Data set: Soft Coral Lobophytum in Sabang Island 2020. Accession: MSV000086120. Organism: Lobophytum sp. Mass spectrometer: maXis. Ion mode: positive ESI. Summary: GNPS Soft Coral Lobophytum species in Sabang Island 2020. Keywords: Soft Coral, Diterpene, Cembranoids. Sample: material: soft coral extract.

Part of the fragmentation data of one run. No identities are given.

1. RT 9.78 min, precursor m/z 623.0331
623.0323 100
540.0044 80
477.9865 30
558.0165 22
475.9890 20
393.9616 19
455.9842 12
413.9701 9
621.4545 8
541.0070 8
415.9640 8
331.9458 6
351.9510 6
289.9299 5
355.1813 5
329.9465 5
395.9631 4
290.9114 4
559.0189 4

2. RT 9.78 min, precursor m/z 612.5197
612.5204 100
297.1958 20
84.9945 12
609.4225 11
357.1931 11
355.1811 10
359.2202 9
610.4161 8
609.3367 7
610.4474 6
257.2326 6
609.6791 6
188.0255 6
181.0648 6
295.1414 6
144.0769 5
339.1811 5
338.1781 5
195.1548 5
483.3848 4
355.2156 4
177.1425 4

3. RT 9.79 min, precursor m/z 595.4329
593.4166 100
595.4337 74
339.1832 61
337.1680 43
341.1971 19
592.6736 14
340.1869 12
325.2064 10
338.1706 7
343.2157 7
593.6789 7
295.1398 5
592.4155 5
593.3098 4
339.2793 4
323.1877 4
133.0724 4
159.0884 4
323.1359 4
119.0543 4
497.3940 4
123.0537 3

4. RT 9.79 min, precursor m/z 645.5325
502.4952 100
520.5064 92
264.2552 78
500.4803 61
518.4896 56
521.5087 46
262.2381 37
503.5007 32
280.2485 31
643.4824 30
501.4815 26
519.4945 21
642.4709 13
265.2575 12
281.2506 11
263.2437 11
522.5167 9
627.5184 8
343.2153 8
373.1879 7
126.0017 6
256.2498 5

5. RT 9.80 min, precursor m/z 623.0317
623.0313 100
540.0034 82
477.9846 29
558.0139 25
475.9877 17
393.9626 17
413.9706 15
455.9842 13
415.9698 10
351.9484 9
339.1818 9
541.0053 8
289.9299 7
621.4481 7
331.9441 6
84.9935 6
269.9214 5
457.9742 4
333.9368 4
309.1924 4
125.9624 4
291.9248 4

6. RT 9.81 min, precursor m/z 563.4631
563.4636 100
561.4454 15
310.2998 12
282.2672 8
560.4283 6
560.4780 6
560.5212 6
309.1634 6
377.2917 4
561.5129 4
182.1713 4
501.3933 4
306.1927 4
123.0123 3
119.0542 3
309.3156 3
560.1288 3
181.0655 3
311.3061 3
153.0678 3
233.1341 3
235.1132 3

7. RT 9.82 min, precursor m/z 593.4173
593.4178 100
337.1678 19
339.1839 5
338.1697 5
591.4067 3
341.2001 3
355.1747 1
590.4560 1
529.4209 1
313.2582 1
340.1876 1
223.0780 1
251.1629 1
131.0602 1
590.4098 1
579.4351 1
163.0894 1
177.0715 1
165.0712 1
185.0711 1
591.3032 1
181.0610 1

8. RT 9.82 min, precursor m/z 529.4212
529.4207 100
527.4045 19
513.3916 4
97.0349 2
276.2538 2
105.0403 2
237.0958 2
447.3458 2
85.0704 2
121.0740 2
123.0145 2
526.4024 1
429.3363 1
265.0902 1
527.2316 1
527.2737 1
445.3561 1
325.1575 1
448.3469 1
135.0538 1
250.1331 1
147.0898 1

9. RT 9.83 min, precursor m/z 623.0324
623.0325 100
540.0049 88
339.1824 33
477.9855 33
558.0157 30
393.9623 21
475.9906 17
455.9835 16
413.9725 14
541.0107 10
415.9672 9
620.4581 8
331.9435 8
351.9511 7
340.1860 6
84.9931 6
621.4524 6
289.9296 5
395.9599 4
619.4542 4
109.0708 4

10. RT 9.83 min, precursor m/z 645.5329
520.5054 100
502.4942 89
264.2543 64
343.2136 52
518.4872 46
521.5071 45
280.2500 45
500.4800 43
643.4838 35
262.2386 33
503.4961 31
519.4926 20
265.2551 18
501.4812 18
642.4881 14
344.2174 10
281.2533 10
339.1816 8
522.5163 8
256.2451 7
387.2384 7
504.5054 7

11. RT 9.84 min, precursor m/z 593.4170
593.4175 100
337.1677 21
339.1842 6
338.1712 5
591.4504 4
591.4003 3
341.1976 2
340.1873 2
181.0626 2
590.4485 2
339.2890 1
355.1829 1
313.2601 1
107.0548 1
177.0671 1
277.1311 1
530.4100 1
121.0773 1
356.1864 1
195.0764 1
239.1214 1
221.0972 1

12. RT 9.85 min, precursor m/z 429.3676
165.0678 100
177.0694 19
205.1026 19
163.0877 16
429.3654 14
191.0860 13
149.0706 12
166.0715 12
219.1203 8
175.0892 6
151.0508 6
247.1535 5
233.1370 5
187.0910 5
201.1096 4
173.1081 4
427.2957 4
137.0700 4
179.0849 4
95.0531 3
203.0870 3
167.0484 3

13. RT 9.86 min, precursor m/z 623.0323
623.0322 100
540.0052 81
477.9851 35
558.0150 30
475.9885 17
455.9838 17
393.9625 14
413.9705 13
541.0069 12
415.9675 10
351.9491 9
331.9448 8
339.1827 7
457.9774 6
289.9283 6
620.4539 6
478.9812 5
291.9297 4
621.4266 4
84.9944 4
353.9507 4

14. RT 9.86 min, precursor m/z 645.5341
520.5043 100
502.4956 97
264.2537 66
521.5090 40
503.4987 37
518.4877 34
280.2502 32
500.4786 31
262.2388 27
643.4442 19
643.4902 19
265.2561 14
339.1832 12
501.4837 11
642.4816 11
317.2010 10
519.4929 9
281.2531 7
263.2409 5
282.2688 5
504.4958 5
121.0703 5

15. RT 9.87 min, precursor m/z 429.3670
165.0679 100
163.0882 23
177.0690 23
205.1027 21
191.0857 18
149.0713 18
166.0712 12
219.1192 11
429.3680 10
137.0689 9
427.2953 9
187.0892 7
201.1077 6
175.0903 6
121.0718 5
177.1036 5
151.0496 5
135.0513 5
95.0529 5
247.1501 4
233.1364 4
275.1879 4

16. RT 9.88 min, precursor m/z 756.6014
276.2553 100
558.5221 29
277.2563 21
576.5317 20
259.2272 19
396.3404 18
300.2780 16
559.5267 13
560.5374 12
294.2675 11
184.0520 10
738.5906 10
577.5352 7
247.2263 6
397.3429 6
561.5479 5
739.5938 5
378.3274 4
260.2301 4
301.2807 3
366.3284 3
753.5397 3

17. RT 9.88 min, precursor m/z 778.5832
778.5840 100
184.0519 10
775.5872 2
185.0553 1
776.5754 1
776.6583 1
95.0538 1
496.3187 1
639.5403 1
775.4731 1
497.3256 1
355.0603 1
338.1704 1
195.0807 1
383.3625 1
189.1459 1

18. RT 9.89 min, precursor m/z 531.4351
531.4355 100
529.4200 70
528.4089 5
443.3526 2
473.3101 2
447.3393 2
93.0363 2
529.2753 1

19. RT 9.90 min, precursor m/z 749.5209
749.5199 100
184.0520 57
497.3056 17
428.3675 10
493.2726 7
746.5988 5
498.3102 4
747.6003 4
429.3701 4
185.0553 4
313.2640 2
494.2773 2
383.3580 1
124.9726 1
430.3760 1
309.2287 1

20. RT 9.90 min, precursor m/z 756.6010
276.2553 100
184.0526 25
300.2765 21
558.5210 21
396.3416 19
259.2278 18
277.2592 18
576.5318 17
738.5864 11
560.5361 9
294.2675 9
559.5249 8
754.6012 8
739.5925 7
147.0920 6
366.3286 6
535.4321 5
577.5370 5
753.5496 5
561.5432 5
149.1094 5
397.3493 5

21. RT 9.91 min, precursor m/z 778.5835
778.5832 100
184.0518 32
776.5518 8
775.5833 7
775.5408 6
337.1697 4
776.6579 3
613.4822 3
135.0913 3
185.0488 3
363.1701 3
383.3563 2
135.0512 2
313.2627 2
775.4320 2
355.1847 2
639.5436 2
251.1172 2
445.1147 2
159.0901 2
147.0886 2
409.3759 2

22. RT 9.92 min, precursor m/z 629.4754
629.4722 100
626.5366 44
627.4478 22
373.2275 17
627.5353 16
626.4794 9
626.4405 7
325.2038 5
327.2197 5
311.2126 5
84.9955 4
341.1981 4
581.4122 4
264.2550 4
97.0681 3
371.2103 3
355.1771 3
135.0872 3
177.0690 3
179.0448 3
213.1062 2
627.3532 2

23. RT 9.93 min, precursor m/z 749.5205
749.5203 100
184.0522 62
497.3056 14
428.3691 11
493.2749 6
429.3716 5
746.6012 5
498.3080 4
185.0569 3
747.5382 2
494.2785 2
747.6058 2
313.2647 2
341.1987 2
361.2660 1
475.3213 1
124.9726 1

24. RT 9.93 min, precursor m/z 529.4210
529.4204 100
527.4041 53
429.3301 4
309.1520 3
193.0643 3
391.3107 3
527.2830 2
173.1094 2
81.0368 2
197.0555 2
223.0749 2
526.4131 2
109.0338 2
199.1278 2
251.1167 2
279.1089 2
119.0569 2
161.1114 2
441.2366 2
169.0277 2
199.0922 2
135.0874 2

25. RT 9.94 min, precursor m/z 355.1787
355.1789 100
353.1496 14
312.3482 10
223.0774 10
159.0990 8
181.0622 7
74.0233 7
295.1367 7
163.0477 6
97.0694 5
97.0357 5

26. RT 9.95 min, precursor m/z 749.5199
749.5202 100
497.3050 17
184.0519 11
493.2737 7
498.3080 5
428.3672 2
313.2628 2
494.2794 2
499.3097 1
185.0568 1
746.6047 1
239.2211 1
747.5960 1
309.2297 1
429.3701 1
495.2805 1
475.3221 1

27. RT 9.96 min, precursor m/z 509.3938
509.3948 100
95.0540 5
507.3496 4
123.0139 4
209.0616 3
251.1839 3
263.1093 3
507.3117 3
177.0670 2
489.2152 2
335.1682 2
137.0676 2
356.3894 2
336.1690 2
99.0132 2
167.0422 2
282.2612 2
283.2477 2
269.1998 2
293.1612 2
93.0375 2
256.2456 2

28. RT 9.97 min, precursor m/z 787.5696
313.2625 100
309.2303 24
314.2659 20
547.4710 17
184.0528 7
548.4745 6
310.2345 5
217.1783 4
235.1891 4
785.6107 2
785.5456 2
561.4495 2
239.2210 2

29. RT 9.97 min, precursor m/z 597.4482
595.4332 100
597.4489 64
339.1834 25
341.1978 10
343.2153 10
340.1875 8
594.4239 5
344.2116 4
594.5455 4
295.1412 4
553.4257 4
595.5500 3
595.3466 3
595.3160 3
581.4557 3
342.1981 3
297.1693 2
235.1108 2
123.0104 2
312.3135 2
119.0560 2

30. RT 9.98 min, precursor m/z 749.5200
749.5204 100
184.0521 22
497.3055 18
493.2730 7
498.3097 5
428.3662 4
313.2630 2
746.5994 2
429.3711 2
494.2761 2
185.0549 2
747.6033 1
747.5341 1
314.2678 1
475.3265 1
239.2196 1
124.9710 1
91.0047 1
499.3101 1
495.2848 1
243.0681 1

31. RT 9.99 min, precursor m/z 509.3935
509.3936 100
507.3304 9
507.2889 8
265.0904 8
123.0118 7
237.0939 6
341.1972 5
137.1073 4
337.1504 4
193.0661 4
123.0513 4
209.0611 3
163.0510 3
256.2454 3
119.0548 3
113.0650 3
267.1043 3
239.2196 3
293.1248 3
267.1813 3
115.0453 3
339.1807 3

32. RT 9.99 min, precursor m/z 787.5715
313.2629 100
184.0522 42
561.4481 37
309.2307 34
314.2632 34
785.5853 20
787.5663 17
785.5369 15
547.4708 15
785.6522 12
784.5566 9
239.2188 6
85.0670 6
506.1816 6
508.2038 6
95.0542 6
562.4434 5
235.1881 5
548.4648 5
237.0952 4
230.9742 4
147.0915 4

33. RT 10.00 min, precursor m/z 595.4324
595.4332 100
339.1828 9
593.4128 5
592.4067 4
577.4227 3
592.6754 3
341.1982 2
317.2007 2
593.6780 2
340.1868 2
578.4261 1
342.2005 1
321.1788 1
579.4355 1
161.0716 1
310.3035 1
283.1540 1
133.0733 1
337.1656 1
592.4915 1
353.1562 1
177.0674 1

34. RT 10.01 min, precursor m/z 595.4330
595.4331 100
339.1823 6
593.4194 3
577.4263 2
578.4318 2
592.6712 2
340.1873 1
321.1700 1
592.4038 1
337.1660 1
341.1953 1
593.6808 1
592.4684 1
161.0726 1
343.2137 1
579.4329 1
335.2479 1
133.0735 1
355.1755 1
262.2344 1

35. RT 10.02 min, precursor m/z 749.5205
184.0517 100
749.5204 54
428.3674 22
185.0562 9
746.6018 8
497.3038 7
429.3702 6
747.5317 6
747.5935 6
341.1989 5
493.2753 3
612.4886 3
84.9946 3
474.1830 3
369.2933 3
361.2663 3
383.3592 2
581.4642 2
186.0569 2
124.9732 2
147.0917 2

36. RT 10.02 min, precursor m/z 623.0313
623.0324 100
540.0049 80
477.9853 28
558.0150 24
475.9875 23
393.9643 13
455.9804 12
413.9706 11
331.9432 10
621.4441 8
541.0105 8
351.9512 8
415.9671 8
339.1806 5
289.9301 5
269.9214 5
457.9797 4
478.9859 4
352.9365 4
373.9614 4
84.9934 4
290.9149 4

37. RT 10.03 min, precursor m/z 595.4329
595.4332 100
593.4174 10
339.1828 7
337.1675 7
593.6766 3
592.6700 3
577.4166 2
341.2011 2
338.1695 2
321.1715 2
343.2166 1
592.4507 1
281.2534 1
123.0135 1
95.0528 1
592.3976 1
593.3466 1
280.2497 1
531.4372 1
175.0916 1
147.0897 1
340.1871 1

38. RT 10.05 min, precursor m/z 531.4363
531.4351 100
529.4197 16
407.3057 4
528.4105 3
276.2556 1
405.3281 1
447.3339 1
123.0513 1
408.3103 1
403.3071 1
195.0786 1
123.0145 1
151.0881 1
486.4225 1
121.0348 1
485.3966 1
217.1488 1
263.1481 1
529.2236 1
95.0527 1
277.1308 1
135.0913 1

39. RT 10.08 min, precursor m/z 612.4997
612.5066 100
609.4315 21
609.6685 20
297.1965 19
609.3303 14
343.2156 12
610.4250 12
610.3464 12
610.4803 10
569.4120 8
355.1723 7
282.2755 7
181.0617 7
147.0916 6
195.1509 6
327.3192 6
295.1021 6
352.3902 6
357.1955 5
357.2250 5
121.0735 5
353.1490 5

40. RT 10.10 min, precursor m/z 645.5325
502.4959 100
520.5054 87
264.2540 82
521.5092 51
643.4901 48
503.5016 45
280.2516 38
642.4811 29
500.4822 21
262.2388 19
265.2550 19
518.4875 15
519.4963 10
522.5190 9
504.5045 8
585.4825 7
387.2322 7
121.0738 6
339.1843 5
628.5308 5
627.5208 5
145.0762 5

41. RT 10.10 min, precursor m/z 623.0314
623.0326 100
540.0037 86
558.0128 29
621.4474 26
477.9835 24
393.9628 21
475.9896 16
455.9820 12
415.9656 11
331.9423 11
413.9727 9
620.4726 9
84.9946 9
541.0040 8
523.4077 6
457.9889 6
339.1838 6
289.9337 5
559.0170 5
355.1818 4
373.9597 4
351.9445 4

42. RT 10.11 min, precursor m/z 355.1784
355.1789 100
353.1713 10
295.1496 7
209.0609 7
181.0573 6
111.0512 6
121.0738 6
223.0750 5
161.0713 5
183.0436 5

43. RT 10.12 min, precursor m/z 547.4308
403.3121 100
547.4266 94
545.4178 91
529.4292 36
223.0762 33
445.3299 32
289.1620 31
532.4632 31
389.2946 28
405.3279 24
544.4982 23
404.3174 23
182.0640 22
205.1049 20
530.4125 19
219.1197 18
275.1820 18
446.3278 17
233.1344 17
114.0972 16
261.1344 15
447.3368 15

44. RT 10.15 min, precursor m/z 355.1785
355.1749 100
353.1611 12
265.1262 8
295.1336 8
209.0563 7
121.0344 6
248.1177 6
123.0101 6
179.0482 6
311.3422 6
119.0568 6
313.1948 6
123.0524 5
281.0893 5

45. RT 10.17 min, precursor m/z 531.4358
529.4200 100
531.4349 81
528.4070 2

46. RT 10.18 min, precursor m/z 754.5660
754.5631 100
630.5446 24
498.3177 24
374.2953 13
631.5473 10
499.3195 7
752.5536 5
375.2958 5
680.5337 4
751.5189 3
679.5151 3
163.9857 3
751.5677 3
321.3049 3
424.2816 2
423.2696 2
135.0916 2
121.0724 2
361.2659 2
279.2144 2
355.1767 2
497.2846 2

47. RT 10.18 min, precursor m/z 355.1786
355.1788 100
353.1666 10
107.0537 8
181.0591 7
109.0732 6
123.0121 6
237.0937 6
145.0780 6
161.1060 5
339.1796 5
181.0258 5

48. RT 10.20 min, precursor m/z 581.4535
581.4525 100
579.4367 71
325.2024 58
327.2176 18
578.4255 16
326.2088 12
323.1860 4
579.3311 4
321.1644 4
135.0891 4
578.5047 4
209.0585 4
328.2254 3
579.2043 3
578.6553 3
165.1038 3
161.1077 3
324.1940 3
262.2411 3
578.5886 3
525.4185 2
149.0715 2

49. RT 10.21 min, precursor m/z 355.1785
355.1793 100
181.0630 13
353.1498 8
159.0911 8
223.0714 6
170.9777 6
239.0723 5

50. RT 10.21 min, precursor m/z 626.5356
626.5348 100
624.5210 88
623.0326 45
623.4561 23
84.9938 22
624.0325 20
558.4852 18
311.2117 11
559.4868 10
341.1977 8
297.1958 7
309.1997 7
207.1540 7
144.0783 6
541.0031 5
339.1859 5
165.1415 5
257.2317 5
95.0542 5
367.2014 4
109.0695 4
177.1409 4

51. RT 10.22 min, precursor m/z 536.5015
262.2383 100
280.2501 20
263.2407 19
250.2370 8
533.4488 5
256.2474 4
281.2523 4
518.4904 3
94.0331 3
264.2457 2

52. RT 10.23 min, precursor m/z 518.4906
262.2379 100
280.2496 24
263.2413 21
250.2378 7
256.2500 5
515.4055 4
518.4924 4
94.0327 3
135.0894 3
500.4781 3
281.2577 2
133.0754 2
515.3596 2
264.2479 2

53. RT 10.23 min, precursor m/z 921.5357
625.2209 100
643.2305 74
627.2196 35
644.2344 30
626.2263 28
921.5376 26
645.2288 25
903.5270 14
642.2245 12
628.2236 12
583.2098 8
646.2355 7
593.1926 6
904.5214 6
905.5330 6
565.1913 4
919.6080 4
584.2072 4
585.2164 4
531.4433 3
918.6589 3
305.9677 3

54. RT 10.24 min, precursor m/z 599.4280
499.3728 100
597.4481 75
531.4340 46
500.3786 42
532.4316 16
343.2156 14
541.3866 13
542.3821 13
596.4473 12
341.1990 10
529.4194 9
597.3052 9
163.0507 9
578.4261 8
597.3607 8
185.1120 7
281.1776 7
270.1422 7
579.4399 7
501.3832 7
513.3857 7
345.2308 7

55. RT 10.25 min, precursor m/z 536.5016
262.2380 100
263.2418 20
280.2502 18
250.2374 8
281.2528 5
256.2491 3
94.0325 3
518.4894 2

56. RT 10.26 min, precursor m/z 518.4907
262.2382 100
263.2403 25
280.2505 19
515.3474 10
256.2500 9
516.4012 9
281.2532 7
119.0556 6
93.0379 6
515.3971 6
149.1071 5
261.1662 4
516.3630 4
109.0709 4
181.0641 4
518.4837 4
195.0824 4
121.0741 4
250.2342 4
79.0180 3
516.2640 3
349.1605 3

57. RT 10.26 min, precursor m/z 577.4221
577.4214 100
321.1721 11
339.1828 2
322.1748 2
323.1862 2
575.4110 1
575.4558 1
340.1837 1

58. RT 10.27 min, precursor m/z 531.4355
529.4199 100
531.4355 86
262.2378 12
123.0128 3
197.0544 3
250.2344 2
417.3217 2
179.0863 2

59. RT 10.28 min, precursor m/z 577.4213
577.4213 100
321.1714 11
322.1745 3
339.1821 2
323.1850 1
340.1873 1
575.4576 1

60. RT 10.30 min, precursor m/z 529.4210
529.4184 100
527.4018 11
197.0551 5
179.0834 4
283.2512 3
267.1472 3
273.1059 3
527.3591 3
295.1403 3
253.0218 3
325.1530 3
137.0716 3
275.1505 3
515.3504 3
95.0511 3
341.1421 3
123.0137 3
527.2383 3
145.0734 3
181.0629 3
209.0608 3
221.0988 2
